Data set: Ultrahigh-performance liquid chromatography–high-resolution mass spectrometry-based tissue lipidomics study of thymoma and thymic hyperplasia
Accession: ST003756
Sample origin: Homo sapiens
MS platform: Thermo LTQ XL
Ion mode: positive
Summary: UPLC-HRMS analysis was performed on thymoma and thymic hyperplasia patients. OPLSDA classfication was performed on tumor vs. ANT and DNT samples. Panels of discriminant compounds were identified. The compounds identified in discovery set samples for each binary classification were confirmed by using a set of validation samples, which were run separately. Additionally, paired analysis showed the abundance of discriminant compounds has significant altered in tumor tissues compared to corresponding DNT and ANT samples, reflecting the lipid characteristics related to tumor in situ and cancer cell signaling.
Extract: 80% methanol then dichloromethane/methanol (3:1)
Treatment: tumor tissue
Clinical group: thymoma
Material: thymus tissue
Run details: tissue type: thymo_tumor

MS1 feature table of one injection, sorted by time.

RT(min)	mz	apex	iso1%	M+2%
17.05	668.633	2.7e4	50	-
17.05	856.743	2.2e4	26	-
17.05	871.715	1.5e4	-	-
17.05	694.648	1.0e4	59	-
17.05	219.204	1.0e4	-	-
17.05	859.778	8.9e3	-	-
17.05	800.243	8.8e3	-	-
17.07	923.744	3.7e4	65	-
17.07	876.883	1.1e4	-	-
17.07	876.724	1.1e4	55	-
17.07	907.840	9.2e3	-	-
17.08	384.336	3.3e4	-	-
17.08	902.849	3.0e4	-	-
17.08	902.868	1.8e4	-	-
17.08	877.853	1.7e4	-	-
17.08	720.664	1.3e4	73	-
17.10	855.740	3.7e4	-	-
17.10	902.779	2.4e4	53	28
17.10	980.863	2.3e4	63	-
17.10	429.393	1.1e4	-	-
17.10	872.717	9.7e3	-	-
17.10	338.325	8.9e3	-	-
17.11	200.065	1.9e4	-	-
17.11	384.325	1.2e4	-	-
17.11	878.840	1.0e4	-	-
17.13	746.680	5.6e4	41	11
17.13	238.095	8.9e3	-	-
17.14	904.854	2.0e4	-	-
17.16	429.374	9.3e3	-	-
17.18	954.847	4.3e4	68	-
17.18	772.695	1.9e4	59	-
17.19	902.847	1.3e4	-	-
17.21	864.802	7.6e4	57	14
17.21	890.816	6.1e4	54	-
17.21	838.786	5.9e4	56	20
17.21	429.498	8.5e3	-	-
17.24	916.831	1.4e4	66	-
17.25	384.324	1.1e4	-	-
17.27	102.125	9.8e3	-	-
17.29	338.329	1.4e4	-	-
